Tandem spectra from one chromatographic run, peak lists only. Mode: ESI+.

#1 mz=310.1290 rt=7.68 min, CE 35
strong (>30%): 127.0728 184.0638
medium (5-30%): 104.1074
weak (<5%): 207.0827 218.9554 287.0275 305.0373 310.1287

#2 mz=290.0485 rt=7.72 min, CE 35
strong (>30%): 249.0220 267.0326 290.0472
medium (5-30%): 147.0029 183.0117 242.2479 272.0057
weak (<5%): 61.9880 69.9004 74.0609 84.9221 89.1110 92.0211 146.9828 181.0544 206.0276 219.0201

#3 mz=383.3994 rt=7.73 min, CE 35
strong (>30%): 193.1338 216.0190 216.0322
medium (5-30%): 72.0944 73.8989 93.0857 121.1321 155.8841 298.9753 313.1757 331.2122

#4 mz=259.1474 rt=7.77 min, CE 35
strong (>30%): 216.8121 216.8247 217.1587
medium (5-30%): 57.0708 76.0998 173.1322 190.9476 199.1492 212.9767 220.2750 231.1743 235.9933

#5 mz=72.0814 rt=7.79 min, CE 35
strong (>30%): 72.0815
medium (5-30%): 55.0550 57.0581
weak (<5%): 56.0503

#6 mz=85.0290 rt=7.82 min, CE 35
strong (>30%): 85.0290
medium (5-30%): 57.0343 58.0659
weak (<5%): 56.0502 68.0251 68.0502

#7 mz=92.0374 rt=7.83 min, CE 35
strong (>30%): 52.0190
medium (5-30%): 65.0267 66.0218 92.0373

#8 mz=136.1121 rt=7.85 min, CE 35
strong (>30%): 136.1122
weak (<5%): 121.0889

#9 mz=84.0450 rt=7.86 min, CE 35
strong (>30%): 56.0503 84.0450

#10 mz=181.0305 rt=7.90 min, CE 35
strong (>30%): 119.9918 134.9990 153.0096 158.0150 176.0255
medium (5-30%): 81.0342 104.9683 120.9950 121.9984 136.9942 138.9984 140.9907 160.9941 162.9990
weak (<5%): 116.9888 163.0422 164.1187 171.9777

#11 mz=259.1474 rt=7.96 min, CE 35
strong (>30%): 173.1328 217.1586 217.9858 220.8793 220.8908 231.1748 235.9924
medium (5-30%): 189.1635 194.1764 212.9760

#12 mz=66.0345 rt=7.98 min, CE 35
strong (>30%): 66.0346
weak (<5%): 61.6651 63.9555

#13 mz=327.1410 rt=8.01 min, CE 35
strong (>30%): 59.0612
weak (<5%): 71.8761 83.0215 118.1527 118.8782 130.1676 137.0461 226.9719 257.1666 273.2604 304.1788

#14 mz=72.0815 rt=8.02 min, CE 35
strong (>30%): 72.0816
medium (5-30%): 55.0551 57.0582

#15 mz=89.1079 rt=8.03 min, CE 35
strong (>30%): 72.0816
medium (5-30%): 55.0551 71.0692
weak (<5%): 53.9220 57.0580 72.0451 78.9516 78.9580 79.0289 89.1080

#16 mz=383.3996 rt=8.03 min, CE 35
strong (>30%): 62.0810 89.0600 119.8639 129.9751 137.1499 178.9540 193.1337 226.9693 258.1943 325.0559 340.0595

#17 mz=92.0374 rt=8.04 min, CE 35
strong (>30%): 52.0190
medium (5-30%): 55.6212 65.0268 72.6767 72.6813 75.8068 92.0375

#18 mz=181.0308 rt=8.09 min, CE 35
strong (>30%): 81.0342 134.9991 153.0096 158.0152 176.0256
medium (5-30%): 119.9919 145.0317 163.0425 181.0311
weak (<5%): 88.9256 99.0445 106.0006 106.9491 116.9887 117.0549 120.9949 135.0916 140.9911 155.0135 163.0873

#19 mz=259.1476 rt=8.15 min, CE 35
strong (>30%): 212.9763 217.1592 217.9859 235.9923
medium (5-30%): 133.1016 174.0137

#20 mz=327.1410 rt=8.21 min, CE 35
strong (>30%): 59.0612
weak (<5%): 137.0460 233.0366

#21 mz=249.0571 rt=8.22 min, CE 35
strong (>30%): 203.0252 221.0358 226.0410 244.0514
medium (5-30%): 161.0961 191.2058 207.9898 208.0201 219.0200 221.0177 225.9991 226.9798 238.1006 244.0207 244.0338 249.0578

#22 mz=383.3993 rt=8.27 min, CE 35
strong (>30%): 84.0816 128.9537 193.1338 226.0591 252.0745 260.7065 339.0897
medium (5-30%): 83.8728 135.1754 140.9512

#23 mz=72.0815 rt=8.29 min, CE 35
strong (>30%): 72.0815
medium (5-30%): 55.0550 57.0581
weak (<5%): 56.0503

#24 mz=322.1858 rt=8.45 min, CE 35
strong (>30%): 59.9907 70.0659 81.0704 87.0447 228.9160 272.9621 298.9921

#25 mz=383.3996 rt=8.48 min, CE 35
strong (>30%): 193.1342
medium (5-30%): 158.8651 336.9388 339.0890

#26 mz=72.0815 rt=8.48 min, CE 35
strong (>30%): 72.0815
medium (5-30%): 55.0550 57.0581
weak (<5%): 56.0503

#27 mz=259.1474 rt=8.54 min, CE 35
strong (>30%): 212.9761 235.9921
medium (5-30%): 78.8822 173.1333 175.1118 217.1586 234.0495 240.7554

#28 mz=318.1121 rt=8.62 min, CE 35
strong (>30%): 248.0440 290.0907 295.0962 313.1068
medium (5-30%): 128.9537 146.0666 201.0066 219.0172 230.0335 254.0336 268.0487 270.0651 270.2784 272.0441 272.0804 286.0585 288.0745 292.9237 294.9237 312.9354 318.1121
weak (<5%): 143.8404 159.1177 190.9363 295.0643 301.9947

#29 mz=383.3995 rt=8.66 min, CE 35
strong (>30%): 193.1339 218.0181 218.0312
medium (5-30%): 52.0036 72.0338 128.9539 224.9758 266.9603 301.9971 313.1755

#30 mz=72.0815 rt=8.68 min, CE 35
strong (>30%): 72.0815
medium (5-30%): 55.0550 57.0581
weak (<5%): 53.0394 56.0502

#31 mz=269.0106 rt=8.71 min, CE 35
strong (>30%): 137.0459
medium (5-30%): 128.9538 176.0255
weak (<5%): 134.9988 144.9273 153.0094 158.0147 161.0501 181.0304 199.0417 242.9113

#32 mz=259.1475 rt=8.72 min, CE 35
strong (>30%): 212.9763 235.9924
medium (5-30%): 54.0777 74.9453 133.1013 151.0271 156.8195 183.1073 217.1588 220.2111 230.7417 231.1745 235.9545

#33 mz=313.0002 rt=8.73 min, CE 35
strong (>30%): 91.0548 128.9537 149.0237 193.1339
medium (5-30%): 60.9610 67.9159 96.0579 104.0685 158.0146 159.0802 176.0253 194.9131 208.2249 227.9349 243.1492 286.9253

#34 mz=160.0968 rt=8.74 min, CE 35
strong (>30%): 160.0969
weak (<5%): 88.0763

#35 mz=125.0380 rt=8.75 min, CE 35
strong (>30%): 102.0224 120.0327
medium (5-30%): 84.0119 100.0248 118.0353 120.0144 125.0382
weak (<5%): 78.9355 79.0066 84.0813 97.0763 101.0256 108.0813 123.0407

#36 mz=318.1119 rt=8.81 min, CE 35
strong (>30%): 215.0649 248.0438 290.0905 295.0959 313.1065
medium (5-30%): 209.7573 215.0524 219.0177 230.0338 254.0331 268.0488 270.0646 272.0440 272.0801 286.0583 288.0747 294.9252 295.0644 312.9357 318.1124
weak (<5%): 66.0086 73.0280 73.0372 272.1493

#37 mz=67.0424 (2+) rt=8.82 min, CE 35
strong (>30%): 52.4544 54.6112 55.2858 64.2556 75.9369 76.6622 79.6524 86.3935 100.7821 105.6194 107.0188 111.1596 115.5576

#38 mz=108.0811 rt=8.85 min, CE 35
strong (>30%): 108.0812
weak (<5%): 62.9215 67.0549 78.8718 100.0441

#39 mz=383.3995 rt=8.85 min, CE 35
strong (>30%): 72.9777 73.0699 193.1335 217.8096 217.8224 313.1765
medium (5-30%): 57.0828 62.9360 72.9709 74.9771 197.9840 278.9695

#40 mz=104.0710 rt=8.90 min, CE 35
strong (>30%): 58.0659 104.0710

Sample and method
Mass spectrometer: Q Exactive
Run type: standard
Material: standard mix of compounds in water
Method: HILIC positive mode DDA
Sample: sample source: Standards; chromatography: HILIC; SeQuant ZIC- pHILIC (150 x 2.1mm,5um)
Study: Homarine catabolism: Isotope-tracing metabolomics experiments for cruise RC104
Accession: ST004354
